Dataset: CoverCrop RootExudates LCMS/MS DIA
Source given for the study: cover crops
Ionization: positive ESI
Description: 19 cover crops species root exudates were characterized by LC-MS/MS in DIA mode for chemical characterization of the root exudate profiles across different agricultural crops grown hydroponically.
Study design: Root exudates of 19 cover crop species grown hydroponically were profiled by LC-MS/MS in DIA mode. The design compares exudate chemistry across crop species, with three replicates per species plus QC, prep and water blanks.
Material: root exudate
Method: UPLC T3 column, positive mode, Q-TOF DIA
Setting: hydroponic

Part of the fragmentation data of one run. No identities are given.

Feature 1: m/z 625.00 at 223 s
up to 20%:
91.054 / 96.963 / 97.969 / 114.091 / 140.068 / 235.096 / 283.154 / 294.216 / 301.075 / 333.151 / 336.226 / 348.183 / 361.147 / 363.198 / 394.230 / 409.111 / 421.278 / 431.189 / 439.157 / 478.233 / 479.323 / 494.302 / 583.201 / 583.295
over 20%:
84.960 / 112.112 / 201.047 / 279.093 / 289.163 / 303.142 / 347.168 / 477.232 / 493.299 / 505.299 / 506.331 / 507.333

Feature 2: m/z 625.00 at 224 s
up to 20%:
91.054 / 96.962 / 97.969 / 114.092 / 140.068 / 235.094 / 245.137 / 283.153 / 294.215 / 301.076 / 319.173 / 333.153 / 336.226 / 347.168 / 361.146 / 363.197 / 394.231 / 409.111 / 421.278 / 431.189 / 439.160 / 477.231 / 479.321 / 494.303 / 505.302 / 523.312 / 583.292
over 20%:
84.960 / 112.113 / 201.047 / 279.094 / 289.163 / 303.143 / 493.299 / 506.331 / 507.335

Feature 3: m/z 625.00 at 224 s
up to 20%:
91.055 / 96.962 / 97.969 / 112.113 / 114.091 / 140.069 / 201.047 / 265.107 / 279.094 / 280.099 / 283.150 / 289.162 / 294.215 / 301.078 / 303.141 / 333.152 / 336.226 / 347.168 / 361.148 / 363.199 / 394.231 / 409.110 / 431.190 / 477.232 / 478.236 / 479.320 / 493.301 / 494.301 / 505.299 / 508.336 / 523.312 / 578.352 / 583.293
over 20%:
84.960 / 506.332 / 507.335

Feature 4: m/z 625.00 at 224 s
up to 20%:
84.960 / 91.055 / 96.961 / 97.969 / 112.113 / 114.092 / 140.069 / 201.048 / 265.105 / 279.095 / 283.153 / 289.164 / 294.217 / 301.076 / 303.142 / 319.173 / 333.152 / 336.227 / 347.168 / 361.147 / 363.200 / 394.230 / 421.281 / 431.189 / 477.231 / 479.321 / 493.299 / 494.303 / 505.300 / 508.336 / 522.306 / 523.313 / 578.352 / 583.294
over 20%:
506.332 / 507.335

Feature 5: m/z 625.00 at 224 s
up to 20%:
84.960 / 91.054 / 96.962 / 97.969 / 112.113 / 114.092 / 127.073 / 140.069 / 201.047 / 213.045 / 279.094 / 280.100 / 283.152 / 289.163 / 294.215 / 301.075 / 303.141 / 319.172 / 333.151 / 336.225 / 347.168 / 361.147 / 363.198 / 394.231 / 431.186 / 477.231 / 478.237 / 479.321 / 493.300 / 505.301 / 508.337 / 523.309 / 578.354 / 583.291
over 20%:
506.332 / 507.333

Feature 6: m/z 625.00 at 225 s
up to 20%:
91.055 / 96.961 / 97.969 / 112.112 / 114.091 / 127.074 / 140.069 / 201.047 / 213.044 / 271.116 / 279.093 / 283.151 / 289.163 / 294.217 / 301.075 / 303.143 / 319.172 / 333.152 / 336.226 / 348.173 / 361.149 / 363.198 / 394.232 / 421.281 / 477.231 / 478.237 / 479.321 / 493.299 / 505.299 / 523.312 / 578.354 / 583.292
over 20%:
84.960 / 347.168 / 506.331 / 507.334

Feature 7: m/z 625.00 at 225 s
up to 20%:
91.055 / 96.962 / 97.969 / 114.093 / 127.073 / 140.068 / 195.034 / 213.045 / 283.149 / 289.163 / 295.216 / 301.076 / 303.143 / 333.153 / 336.226 / 348.175 / 363.199 / 394.232 / 421.279 / 433.113 / 478.236 / 479.322 / 493.300 / 505.301 / 523.310 / 578.353 / 583.293
over 20%:
84.960 / 112.113 / 201.048 / 279.095 / 294.215 / 347.169 / 477.231 / 506.332 / 507.335

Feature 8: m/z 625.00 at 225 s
up to 20%:
91.054 / 96.961 / 97.969 / 114.091 / 140.069 / 213.044 / 289.163 / 295.219 / 301.077 / 303.140 / 319.174 / 333.187 / 336.227 / 348.174 / 363.199 / 421.280 / 433.114 / 478.236 / 479.323 / 493.301 / 505.301 / 523.310 / 578.355 / 583.294 / 617.148
over 20%:
84.960 / 112.112 / 201.047 / 279.094 / 294.215 / 333.152 / 347.168 / 394.233 / 477.230 / 506.331 / 507.334

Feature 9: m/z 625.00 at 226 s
up to 20%:
91.054 / 114.092 / 140.069 / 149.024 / 213.045 / 289.163 / 301.077 / 319.173 / 348.173 / 421.204 / 451.217 / 478.235 / 505.300 / 523.310 / 578.354 / 583.295 / 595.169 / 617.147
over 20%:
84.960 / 97.969 / 112.113 / 201.047 / 279.094 / 294.216 / 303.143 / 333.154 / 333.189 / 336.226 / 347.169 / 363.199 / 394.231 / 421.277 / 433.113 / 477.232 / 493.301 / 506.331

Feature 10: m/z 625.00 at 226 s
up to 20%:
96.961 / 140.069 / 149.023 / 289.162 / 301.077 / 313.072 / 333.150 / 421.206 / 421.278 / 451.217 / 479.322 / 505.298 / 523.310 / 578.355 / 583.295 / 595.168 / 617.151
over 20%:
84.960 / 97.969 / 112.112 / 114.093 / 201.047 / 279.094 / 294.215 / 303.142 / 319.174 / 333.189 / 336.226 / 347.168 / 363.199 / 394.233 / 433.114 / 477.232 / 478.235 / 493.299 / 506.332

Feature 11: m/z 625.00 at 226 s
up to 20%:
91.054 / 96.961 / 301.076 / 313.072 / 362.240 / 437.237 / 478.236 / 505.300 / 523.310 / 578.352 / 617.150
over 20%:
84.960 / 97.969 / 112.112 / 114.092 / 140.068 / 201.047 / 279.094 / 289.163 / 294.216 / 303.142 / 319.173 / 333.189 / 336.226 / 347.169 / 363.199 / 394.231 / 421.207 / 433.114 / 451.215 / 477.231 / 479.322 / 493.301 / 506.331 / 583.294 / 595.166

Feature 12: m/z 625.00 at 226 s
up to 20%:
91.055 / 96.962 / 116.977 / 127.074 / 280.098 / 289.163 / 294.215 / 301.076 / 334.195 / 348.175 / 362.242 / 478.235 / 523.312 / 583.296 / 595.165 / 617.150
over 20%:
84.960 / 97.969 / 112.112 / 114.091 / 140.069 / 201.047 / 279.095 / 303.142 / 319.171 / 333.189 / 336.227 / 347.169 / 363.199 / 421.206 / 433.115 / 437.238 / 451.216 / 477.232 / 479.323 / 493.301

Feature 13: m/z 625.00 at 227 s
up to 20%:
91.054 / 96.962 / 114.092 / 116.977 / 127.073 / 280.099 / 289.165 / 301.076 / 303.141 / 319.174 / 334.194 / 348.172 / 361.147 / 363.201 / 433.113 / 465.198 / 505.302 / 523.311 / 583.295 / 619.407
over 20%:
84.960 / 97.969 / 112.113 / 140.069 / 201.047 / 279.094 / 333.189 / 336.226 / 347.168 / 362.240 / 421.206 / 437.236 / 451.216 / 477.232 / 479.320 / 493.299

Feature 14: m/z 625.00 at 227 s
up to 20%:
91.055 / 96.962 / 114.093 / 127.075 / 140.069 / 188.143 / 280.100 / 301.077 / 303.144 / 334.196 / 348.172 / 361.148 / 363.200 / 438.241 / 465.195 / 477.231 / 479.322 / 494.302 / 505.300 / 507.316 / 523.311 / 583.292 / 619.412
over 20%:
84.960 / 97.969 / 112.112 / 201.047 / 279.095 / 333.189 / 336.226 / 347.168 / 362.242 / 421.205 / 437.237 / 451.215 / 493.299

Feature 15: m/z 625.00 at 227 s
up to 20%:
91.054 / 96.962 / 97.969 / 112.112 / 114.094 / 133.087 / 140.069 / 188.143 / 280.097 / 301.075 / 334.194 / 336.226 / 348.172 / 361.148 / 362.242 / 363.198 / 391.195 / 405.173 / 419.193 / 421.205 / 465.197 / 479.319 / 494.303 / 505.299 / 507.316 / 583.294 / 619.415
over 20%:
84.960 / 201.047 / 279.095 / 333.189 / 347.168 / 437.236 / 438.240 / 451.215 / 493.300

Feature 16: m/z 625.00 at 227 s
up to 20%:
91.055 / 96.962 / 97.969 / 112.112 / 114.091 / 127.073 / 133.086 / 140.070 / 188.144 / 201.047 / 280.100 / 301.075 / 361.147 / 362.242 / 363.200 / 391.195 / 419.187 / 421.206 / 438.240 / 451.215 / 452.218 / 453.208 / 465.196 / 477.234 / 494.303 / 505.299 / 507.316 / 523.312 / 583.295 / 619.416
over 20%:
84.960 / 279.095 / 333.189 / 347.168 / 437.237 / 493.300

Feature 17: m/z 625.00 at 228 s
up to 20%:
84.960 / 91.055 / 96.962 / 97.970 / 112.112 / 114.093 / 133.086 / 140.069 / 188.145 / 201.047 / 279.095 / 280.098 / 301.077 / 333.189 / 334.196 / 347.169 / 348.174 / 361.150 / 362.241 / 363.201 / 391.194 / 405.173 / 421.206 / 438.240 / 439.241 / 451.215 / 452.223 / 453.213 / 465.195 / 493.300 / 494.306 / 505.300 / 507.317 / 583.298 / 619.414
over 20%:
437.237

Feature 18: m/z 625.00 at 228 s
up to 20%:
84.960 / 89.060 / 91.054 / 96.961 / 97.969 / 112.113 / 127.074 / 133.086 / 140.070 / 201.047 / 253.142 / 279.094 / 280.099 / 301.077 / 333.189 / 334.192 / 347.168 / 361.150 / 362.241 / 363.201 / 391.194 / 393.204 / 405.175 / 421.206 / 438.239 / 439.242 / 451.216 / 452.220 / 453.210 / 465.195 / 493.300 / 494.301 / 505.301 / 507.318 / 619.414
over 20%:
437.236

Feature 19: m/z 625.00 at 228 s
up to 20%:
84.960 / 89.060 / 91.055 / 96.961 / 97.969 / 112.113 / 114.091 / 133.086 / 140.068 / 201.048 / 253.143 / 279.094 / 301.074 / 333.189 / 334.193 / 347.167 / 348.171 / 362.241 / 363.198 / 391.195 / 393.206 / 405.173 / 415.253 / 421.205 / 438.240 / 439.242 / 451.215 / 452.219 / 453.211 / 465.195 / 493.300 / 494.305 / 505.300 / 507.314 / 619.416
over 20%:
437.236

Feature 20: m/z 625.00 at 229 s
up to 20%:
84.960 / 89.060 / 91.055 / 96.961 / 97.969 / 112.113 / 114.093 / 133.086 / 140.068 / 188.142 / 201.047 / 253.140 / 279.095 / 301.077 / 333.189 / 334.193 / 347.168 / 348.173 / 362.242 / 363.198 / 391.196 / 393.205 / 415.254 / 421.204 / 438.240 / 439.240 / 451.215 / 453.212 / 465.195 / 479.320 / 493.300 / 505.300 / 507.316 / 619.416 / 620.419
over 20%:
437.236

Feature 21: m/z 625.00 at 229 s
up to 20%:
84.960 / 89.060 / 91.055 / 97.970 / 112.112 / 114.092 / 133.087 / 140.068 / 177.112 / 188.143 / 201.047 / 253.142 / 279.094 / 301.077 / 333.189 / 334.193 / 347.168 / 362.241 / 363.201 / 391.196 / 393.206 / 415.255 / 421.204 / 437.448 / 438.240 / 439.242 / 451.216 / 453.209 / 479.321 / 493.298 / 505.300 / 507.316 / 569.185 / 619.417 / 620.419
over 20%:
437.236

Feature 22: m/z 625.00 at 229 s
up to 20%:
84.960 / 89.060 / 91.055 / 96.961 / 97.969 / 112.112 / 114.092 / 133.086 / 140.068 / 177.113 / 188.146 / 201.047 / 253.141 / 279.095 / 283.153 / 333.189 / 334.194 / 347.168 / 362.242 / 393.206 / 415.253 / 421.203 / 437.447 / 438.240 / 439.242 / 451.216 / 453.209 / 479.320 / 493.300 / 505.300 / 507.316 / 569.183 / 619.414 / 620.419
over 20%:
437.236

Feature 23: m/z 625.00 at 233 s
up to 20%:
84.960 / 89.060 / 91.055 / 96.962 / 97.969 / 112.112 / 114.092 / 133.087 / 140.068 / 170.117 / 195.100 / 201.047 / 237.111 / 253.141 / 259.151 / 279.095 / 295.152 / 301.075 / 347.168 / 415.254 / 419.190 / 438.240 / 439.243 / 451.215 / 453.209 / 505.302 / 507.315 / 508.318 / 520.347 / 521.255 / 584.439 / 592.369 / 615.190 / 619.416 / 620.418
over 20%:
437.236

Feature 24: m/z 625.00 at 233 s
up to 20%:
96.962 / 97.969 / 109.101 / 112.112 / 114.092 / 133.087 / 140.069 / 170.119 / 195.100 / 237.110 / 253.142 / 259.152 / 295.154 / 297.169 / 301.077 / 344.245 / 395.217 / 438.242 / 451.216 / 505.299 / 508.319 / 520.346 / 521.258 / 525.290 / 584.438 / 592.370 / 615.190 / 620.418
over 20%:
84.960 / 91.054 / 201.047 / 279.095 / 347.168 / 437.236 / 507.315 / 619.415

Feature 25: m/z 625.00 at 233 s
up to 20%:
96.962 / 97.969 / 109.102 / 114.092 / 140.068 / 165.071 / 170.117 / 237.110 / 253.141 / 259.151 / 270.205 / 280.098 / 281.136 / 295.153 / 301.075 / 344.242 / 395.215 / 438.235 / 453.173 / 520.345 / 521.258 / 525.290 / 584.441 / 592.369
over 20%:
84.960 / 91.054 / 112.113 / 201.047 / 279.094 / 347.168 / 437.236 / 505.300 / 507.315 / 508.318 / 619.415 / 620.419

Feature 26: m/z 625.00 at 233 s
up to 20%:
96.962 / 97.969 / 109.102 / 114.092 / 127.074 / 140.069 / 170.118 / 237.111 / 253.141 / 259.152 / 270.206 / 280.097 / 281.137 / 295.153 / 301.076 / 344.243 / 395.217 / 453.174 / 520.347 / 521.259 / 523.285 / 525.289 / 584.440 / 592.367
over 20%:
84.960 / 91.054 / 112.112 / 201.047 / 279.094 / 347.168 / 437.236 / 505.300 / 507.315 / 508.317 / 619.416 / 620.419

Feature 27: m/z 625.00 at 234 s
up to 20%:
96.962 / 97.969 / 109.102 / 114.091 / 140.068 / 170.117 / 192.102 / 237.111 / 259.152 / 270.207 / 280.096 / 283.151 / 295.151 / 301.077 / 344.244 / 395.214 / 405.175 / 437.236 / 453.177 / 520.345 / 525.290 / 584.439 / 592.368 / 621.420
over 20%:
84.960 / 91.055 / 112.113 / 201.047 / 279.094 / 347.168 / 505.299 / 507.315 / 508.318 / 521.257 / 619.415 / 620.418

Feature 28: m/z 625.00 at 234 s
up to 20%:
96.962 / 97.969 / 109.102 / 114.091 / 140.068 / 170.117 / 229.142 / 237.111 / 259.152 / 270.206 / 281.137 / 295.152 / 301.076 / 344.243 / 347.167 / 395.217 / 405.171 / 437.237 / 453.175 / 477.230 / 505.299 / 520.343 / 522.263 / 523.284 / 584.439 / 592.366
over 20%:
84.960 / 91.054 / 112.112 / 201.047 / 279.094 / 507.315 / 508.318 / 521.257 / 619.415 / 620.418

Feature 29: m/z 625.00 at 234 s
up to 20%:
96.961 / 97.969 / 109.101 / 112.112 / 114.092 / 127.073 / 140.069 / 170.118 / 192.102 / 237.111 / 259.152 / 270.207 / 273.132 / 280.099 / 281.137 / 283.151 / 295.153 / 301.074 / 347.169 / 391.195 / 395.216 / 405.173 / 453.175 / 505.301 / 520.347 / 522.262 / 584.439
over 20%:
84.961 / 91.054 / 201.046 / 279.094 / 507.316 / 508.318 / 521.257 / 619.416 / 620.419

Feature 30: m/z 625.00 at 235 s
up to 20%:
96.962 / 97.969 / 109.101 / 112.112 / 114.091 / 116.977 / 140.068 / 149.024 / 170.118 / 192.101 / 237.111 / 259.152 / 270.207 / 283.153 / 295.151 / 301.076 / 347.168 / 391.195 / 395.214 / 405.175 / 437.141 / 505.300 / 520.347 / 529.298 / 584.441 / 592.371 / 621.423
over 20%:
84.960 / 91.054 / 201.047 / 279.094 / 507.316 / 508.318 / 521.259 / 619.416 / 620.419
